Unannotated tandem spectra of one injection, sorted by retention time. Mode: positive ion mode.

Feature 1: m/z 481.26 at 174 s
STRONG (>20%): [481.26]
WEAK (<20%): [237.90 263.13 264.10 265.04 285.96 289.05 290.88 319.86 331.03 331.19 338.91 344.91 353.02 369.86 371.02 418.96 422.98 437.30 457.99 479.76 481.32]

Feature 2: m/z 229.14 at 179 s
STRONG (>20%): [229.14]
WEAK (<20%): [57.65 125.02 128.96 142.95 146.04 152.94 162.04 163.14 168.56 169.09 169.13 177.04 183.55 192.98 194.56 204.03 204.63 208.45 217.57 229.08 229.10]

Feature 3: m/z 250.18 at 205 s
STRONG (>20%): [195.67 250.18]
WEAK (<20%): [100.08 103.06 117.70 136.06 140.06 140.14 175.59 178.03 178.12 196.17 201.08 202.01 210.09 214.93 218.02 222.18 231.45 239.57 248.11 248.15]

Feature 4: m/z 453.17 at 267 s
STRONG (>20%): [453.17]
WEAK (<20%): [73.01 125.00 131.00 190.92 251.57 345.16 395.16 410.78 412.46 415.23 436.74 451.55]

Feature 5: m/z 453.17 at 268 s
STRONG (>20%): [453.17]
WEAK (<20%): [235.91 309.07 364.93 380.94 384.24 411.54 451.15]

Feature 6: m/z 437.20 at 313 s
STRONG (>20%): [437.19]
WEAK (<20%): [129.05 151.08 153.09 171.03 226.95 269.12 270.91 280.88 308.93 317.10 335.18 340.06 342.90 357.85 373.88 384.35 414.21 416.44 419.89 422.90 435.21]

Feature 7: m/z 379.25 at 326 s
STRONG (>20%): [379.25]
WEAK (<20%): [158.96 204.14 215.10 218.89 235.13 259.14 271.21 287.41 298.36 299.10 301.14 304.14 305.18 323.04 323.56 330.02 333.94 364.00 377.14 377.22 379.14]

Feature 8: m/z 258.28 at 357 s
STRONG (>20%): [258.28]
WEAK (<20%): [103.08 106.10 119.08 120.60 136.61 140.14 148.89 173.15 183.06 197.97 198.97 213.15 221.94 226.18 226.62 230.90 233.03 234.93 256.26 257.89 258.34]

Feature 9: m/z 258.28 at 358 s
STRONG (>20%): [258.28]
WEAK (<20%): [59.45 72.13 107.08 113.06 119.09 137.14 140.00 165.16 188.98 189.16 190.16 197.02 198.93 199.15 215.44 219.10 232.93 238.13 241.27 256.30 258.19]

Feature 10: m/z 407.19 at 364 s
STRONG (>20%): [405.26 407.18]
WEAK (<20%): [122.07 160.11 175.04 219.03 249.15 249.85 268.98 275.44 286.43 295.82 295.91 335.92 341.14 366.73 380.88 404.24 405.17 405.20 407.05 407.28]

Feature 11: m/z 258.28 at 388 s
STRONG (>20%): [256.30 258.28]
WEAK (<20%): [82.53 97.10 113.13 127.97 128.95 140.45 161.45 163.15 172.10 177.11 178.99 180.98 183.14 194.20 195.54 195.97 216.00 240.27 240.93 256.27]

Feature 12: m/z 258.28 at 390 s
STRONG (>20%): [256.30 258.28]
WEAK (<20%): [77.40 100.13 107.97 123.08 127.15 152.96 165.43 169.09 178.99 180.99 188.98 189.17 193.16 200.89 213.43 227.11 240.27 241.27 254.89 256.26]

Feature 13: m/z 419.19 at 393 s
STRONG (>20%): [417.26 419.18 419.27]
WEAK (<20%): [178.12 219.10 222.92 228.55 239.11 249.12 266.93 305.26 316.17 318.89 319.21 322.28 326.15 340.14 341.14 341.25 415.55 417.12 417.17]

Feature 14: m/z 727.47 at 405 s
STRONG (>20%): [727.46]
WEAK (<20%): [135.00 226.95 252.14 301.14 337.24 430.91 452.24 530.11 546.09 587.76 624.42 645.17 652.29 660.88 701.69 712.85 725.26 725.51 727.59 727.64 727.78]

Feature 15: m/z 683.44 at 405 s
STRONG (>20%): [683.43]
WEAK (<20%): [221.11 287.15 301.14 372.15 403.13 405.26 407.29 480.84 510.00 534.17 534.77 658.49 666.49 683.26 683.34]

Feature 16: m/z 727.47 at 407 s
STRONG (>20%): [727.46]
WEAK (<20%): [202.13 226.96 275.15 441.02 449.19 449.24 569.29 670.86 675.88 692.73 711.92]

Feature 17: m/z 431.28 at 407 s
STRONG (>20%): [431.28]
WEAK (<20%): [61.26 140.09 165.08 226.80 226.95 226.98 259.14 280.62 346.89 355.09 397.74 427.07 431.45]

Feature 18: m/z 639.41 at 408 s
STRONG (>20%): [639.41]
WEAK (<20%): [49.34 148.05 156.08 185.08 243.13 287.15 301.14 303.14 329.20 360.95 361.20 372.24 446.41 461.05 495.81 498.30 530.86 553.29 559.28 577.73 639.52]

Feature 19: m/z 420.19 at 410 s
STRONG (>20%): [136.93 167.07 183.34 189.15 217.12 218.92 226.34 255.54 311.26 340.14 346.39 364.84 367.18 371.87 376.85 385.23 396.68 417.26 418.26 420.19 420.26]
WEAK (<20%): [285.11]

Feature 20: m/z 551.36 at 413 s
STRONG (>20%): [551.36]
WEAK (<20%): [57.15 156.09 170.09 186.09 188.07 189.16 199.09 287.15 288.92 340.97 356.12 397.78 415.20 441.23 463.29 465.25 467.78 526.02 551.23 551.49 551.53]

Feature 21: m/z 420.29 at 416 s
STRONG (>20%): [420.18 420.28]
WEAK (<20%): [133.08 140.04 167.06 205.11 223.26 289.09 303.17 308.91 323.88 333.18 334.92 350.90 351.89 384.20 387.25 417.26 420.36]

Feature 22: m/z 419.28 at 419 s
STRONG (>20%): [419.18 419.28]
WEAK (<20%): [87.94 140.07 147.05 171.06 188.10 191.12 241.07 266.53 276.43 284.50 293.13 301.15 309.41 323.86 339.14 347.99 348.90 362.88 417.26 419.43]

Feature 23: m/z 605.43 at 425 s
STRONG (>20%): [334.23 605.42]
WEAK (<20%): [149.84 215.14 263.12 270.31 286.31 307.24 327.26 332.23 362.92 376.17 419.19 424.77 480.87 523.95 602.40 602.55 603.28 603.53 603.56 605.31]

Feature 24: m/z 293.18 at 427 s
STRONG (>20%): [293.17]
WEAK (<20%): [140.11 147.12 160.14 163.07 163.12 169.12 181.05 184.06 193.06 193.08 197.02 209.12 209.48 213.09 221.11 230.88 232.91 263.11 268.65 291.16 291.19]

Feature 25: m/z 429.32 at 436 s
STRONG (>20%): [429.32]
WEAK (<20%): [107.45 149.04 158.96 217.12 220.11 226.95 245.14 265.18 275.15 313.16 317.17 329.19 333.17 370.84 373.23 384.85 388.17 390.14 418.31 427.25 429.21]

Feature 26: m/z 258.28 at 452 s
STRONG (>20%): [258.28]
WEAK (<20%): [113.05 130.08 139.99 149.05 173.97 178.39 178.99 180.44 180.93 189.16 207.17 233.06 233.12 240.27 256.13 256.26 256.29 258.16]

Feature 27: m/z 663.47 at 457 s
STRONG (>20%): [663.46]
WEAK (<20%): [140.14 216.92 223.10 226.95 243.93 288.93 307.14 309.25 314.36 327.25 349.17 369.25 370.23 383.11 420.87 441.90 603.62 613.86 615.18 626.13 661.59]

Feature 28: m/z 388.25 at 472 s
STRONG (>20%): [388.25]
WEAK (<20%): [94.87 100.08 121.10 151.11 184.60 255.93 274.92 291.20 292.24 298.92 302.20 309.17 319.22 320.29 321.21 324.11 330.35 344.00 365.31 367.22 386.38]

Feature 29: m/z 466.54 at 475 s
STRONG (>20%): [466.53]
WEAK (<20%): [133.09 135.05 158.96 165.09 177.11 187.06 226.95 233.15 264.93 267.16 321.00 331.93 349.91 350.97 365.70 380.78 380.88 397.23 400.22 427.28 464.30]

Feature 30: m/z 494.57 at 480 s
STRONG (>20%): [494.57]
WEAK (<20%): [107.97 135.05 137.05 194.02 209.08 214.92 226.95 288.92 289.93 311.26 356.90 362.93 381.34 404.15 425.17 446.13 446.86 469.80 492.51]

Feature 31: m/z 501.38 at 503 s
STRONG (>20%): [226.95 501.37]
WEAK (<20%): [124.82 158.96 185.02 221.15 239.94 294.94 303.71 307.18 341.15 356.11 362.93 390.25 415.06 430.91 468.29 477.21 480.79 498.36 499.33 501.48]

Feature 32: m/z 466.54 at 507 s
STRONG (>20%): [466.53]
WEAK (<20%): [133.09 134.10 135.06 136.06 140.15 150.05 158.97 175.09 242.29 243.94 335.92 353.28 361.56 370.80 372.89 393.32 416.76 464.30 464.46 466.22 466.36]

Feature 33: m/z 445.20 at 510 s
STRONG (>20%): [445.19]
WEAK (<20%): [90.97 177.11 226.95 239.27 242.93 243.94 262.72 327.14 336.22 340.15 346.81 349.27 351.24 352.89 401.25 427.30 435.27 443.34 445.29 445.34]

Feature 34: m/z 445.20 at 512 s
STRONG (>20%): [445.19]
WEAK (<20%): [101.03 107.97 202.84 220.93 226.96 243.10 260.89 306.90 339.14 340.14 341.15 352.31 367.14 369.24 442.29 443.20 443.34 444.82 445.05 445.29 445.48]

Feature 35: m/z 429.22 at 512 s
STRONG (>20%): [429.22]
WEAK (<20%): [215.20 226.95 299.21 309.93 317.21]

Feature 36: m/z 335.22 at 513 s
STRONG (>20%): [335.22 335.26]
WEAK (<20%): [153.02 259.03 263.19 273.23 275.19 276.21 283.15 286.93 329.07 332.33 333.15 335.12]

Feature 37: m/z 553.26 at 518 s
STRONG (>20%): [553.25]
WEAK (<20%): [158.97 199.07 213.05 225.10 226.95 264.92 276.94 318.16 377.22 383.17 419.18 437.81 453.23 518.33 524.46 526.99 532.02 535.85 551.22 551.37 551.46]

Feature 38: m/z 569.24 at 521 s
STRONG (>20%): [569.23]
WEAK (<20%): [158.96 183.06 226.96 294.94 306.89 362.93 363.37 398.85 420.92 430.91 454.06 462.18 481.19 495.57 503.81 509.99 530.53 538.30 568.96 569.06 569.37]

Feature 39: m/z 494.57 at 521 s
STRONG (>20%): [494.57]
WEAK (<20%): [226.95 288.92 294.95 306.88 358.12 361.04 362.92 440.26 445.19 450.87 455.21 492.18 494.32 494.79]

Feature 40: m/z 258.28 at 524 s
STRONG (>20%): [258.28]
WEAK (<20%): [102.08 111.05 133.10 145.05 178.98 180.98 187.99 190.99 200.09 215.89 220.03 226.16 233.04 239.98 256.26 256.30 258.17]

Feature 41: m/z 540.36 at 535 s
STRONG (>20%): [540.35]
WEAK (<20%): [129.05 133.09 158.96 205.60 242.92 271.97 283.18 305.15 332.93 382.90 417.73 421.25 423.37 500.22 524.75 536.62 537.35 537.88 538.39 538.56 538.63]

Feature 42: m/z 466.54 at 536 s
STRONG (>20%): [466.53]
WEAK (<20%): [135.05 146.09 226.96 265.15 272.53 283.20 311.48 349.26 372.99 417.05 427.22 463.45 464.23 464.31 464.74 466.31 466.37 466.47 466.63 466.82]

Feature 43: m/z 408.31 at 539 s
STRONG (>20%): [221.17 250.18 266.17 406.29]
WEAK (<20%): [92.89 150.09 164.10 177.12 178.12 192.14 206.15 222.18 226.95 236.16 237.16 248.16 251.18 253.19 340.85 362.31 363.31 391.19]

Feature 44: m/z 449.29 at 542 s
STRONG (>20%): [449.29]
WEAK (<20%): [107.97 226.95 228.95 243.95 244.91 252.90 264.94 297.21 301.21 311.93 320.23 335.22 351.26 357.83 382.83 389.27 416.22 446.18 446.23 447.13 447.31]

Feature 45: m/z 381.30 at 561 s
STRONG (>20%): [381.30]
WEAK (<20%): [50.47 107.97 109.10 114.82 127.11 138.87 145.94 169.01 242.28 267.17 326.85 333.59]

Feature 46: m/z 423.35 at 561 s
STRONG (>20%): [423.34]
WEAK (<20%): [152.87 165.10 198.90 216.92 226.96 229.87 375.42 385.18 402.83]

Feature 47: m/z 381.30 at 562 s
STRONG (>20%): [381.30]
WEAK (<20%): [84.65 109.10 110.10 127.11 158.97 163.15 173.12 215.18 242.92 243.94 245.66 264.85 301.21 319.26 363.33 364.27 365.34 366.33 379.15 379.21 379.27]

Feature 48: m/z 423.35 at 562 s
STRONG (>20%): [423.34]
WEAK (<20%): [140.14 144.00 153.10 279.08 288.92 288.96 290.25 319.01 355.27 359.23 378.89 421.23]

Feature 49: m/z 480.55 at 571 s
STRONG (>20%): [480.55]
WEAK (<20%): [105.03 175.95 226.94 239.14 243.30 284.81 352.89 373.22 381.30 388.81 398.92 415.06 445.27 446.36 460.93 465.80 474.46 477.32 477.36 478.36 478.53]

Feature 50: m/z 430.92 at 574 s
STRONG (>20%): [226.95]
WEAK (<20%): [158.96 161.21 190.93 221.14 294.93 316.94 320.87 366.24 371.17 378.78 408.21 427.29 428.31 429.17 429.33 431.29]

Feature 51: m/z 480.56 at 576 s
STRONG (>20%): [480.27 480.55]
WEAK (<20%): [171.01 189.69 225.20 226.95 232.13 253.29 256.26 282.89 295.26 300.91 310.35 441.30 446.82 463.45 465.55 477.32 477.48 478.18 478.34 479.05]

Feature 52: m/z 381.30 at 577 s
STRONG (>20%): [379.28 381.30]
WEAK (<20%): [93.07 108.52 109.10 110.10 125.11 148.94 153.09 158.97 172.11 187.89 226.95 243.94 262.64 268.85 269.87 279.22 291.80 315.10 319.26 359.35]

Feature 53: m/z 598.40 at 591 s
STRONG (>20%): [226.95 598.40]
WEAK (<20%): [141.17 144.08 158.96 184.88 202.11 284.81 298.81 340.92 362.92 430.91 442.88 508.22 543.39 550.76 557.61 562.37 587.42 587.92 595.92 596.43]

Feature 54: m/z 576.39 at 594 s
STRONG (>20%): [576.38]
WEAK (<20%): [144.08 226.96 235.12 264.90 372.15 402.29 417.90 424.76 442.87 464.30 492.53 507.13 565.89 573.40 573.90 574.39 574.42 574.56 576.46]

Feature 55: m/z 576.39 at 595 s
STRONG (>20%): [576.38]
WEAK (<20%): [140.15 145.12 237.10 277.15 321.19 336.93 442.79 543.83 573.42 573.91 574.12 574.40 576.71]

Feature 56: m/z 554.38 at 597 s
STRONG (>20%): [554.37]
WEAK (<20%): [158.97 166.09 172.10 174.94 245.12 254.14 261.12 301.71 352.90 425.23 442.74 528.00 543.39 543.54 543.88 544.39 551.03 551.90 552.40 552.64 554.70]

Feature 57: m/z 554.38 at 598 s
STRONG (>20%): [554.37]
WEAK (<20%): [94.24 226.95 235.14 254.14 298.18 420.88 488.78 513.43 519.34 536.99 543.39 543.88 551.63 551.76 551.89 552.39 552.61 554.31 554.49 554.70 554.76]

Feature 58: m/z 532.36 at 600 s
STRONG (>20%): [532.36]
WEAK (<20%): [226.95 314.24 329.24 394.87 395.72 413.35 415.88 453.79 463.88 464.26 465.22 469.00 508.56 513.50 521.36 521.48 526.33 529.36 529.40 529.88 530.53]

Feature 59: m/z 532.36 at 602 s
STRONG (>20%): [532.36]
WEAK (<20%): [131.11 196.06 226.94 254.15 277.19 326.81 329.23 330.09 352.72 381.79 417.23 465.22 495.58 521.37 521.87 522.36 529.30 529.37 529.88 530.53 530.69]

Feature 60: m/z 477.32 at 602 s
STRONG (>20%): [475.07 475.32 477.32]
WEAK (<20%): [156.91 158.96 241.02 255.29 256.30 263.27 270.31 291.27 329.24 357.29 391.32 413.51 454.81 472.03 474.10 474.30 474.40 474.83 477.45]

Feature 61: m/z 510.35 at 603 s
STRONG (>20%): [508.58 510.34]
WEAK (<20%): [158.96 195.94 211.12 233.16 256.26 256.30 258.08 306.90 308.89 373.21 453.79 483.99 499.35 508.29 508.34 508.38 508.48 510.56 510.58]

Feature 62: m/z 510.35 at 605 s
STRONG (>20%): [508.58 510.34]
WEAK (<20%): [226.95 243.95 259.28 284.30 306.90 313.15 318.78 373.21 375.24 413.28 442.17 442.86 443.26 459.29 473.10 492.54 494.46 510.25 510.49 510.57]

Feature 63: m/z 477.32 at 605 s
STRONG (>20%): [417.31 475.09 475.32 477.32]
WEAK (<20%): [110.10 157.37 175.96 188.10 217.16 256.29 270.95 292.27 300.87 308.89 334.44 337.17 351.20 389.19 413.34 421.30 445.63 457.51]

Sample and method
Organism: Cyanobacteria
Mass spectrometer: maXis
Preparation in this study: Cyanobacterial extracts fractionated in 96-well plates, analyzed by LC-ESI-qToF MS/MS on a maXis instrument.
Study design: A library of chromatographic fractions from cyanobacteria collections was profiled by LC-MS/MS for molecular networking and natural product discovery. Runs are plate-well fractions plus DMSO and solvent blanks; no treatment comparison is designed.
Method: LC-ESI-qToF MS/MS, maXis
Study: Cyanobacteria
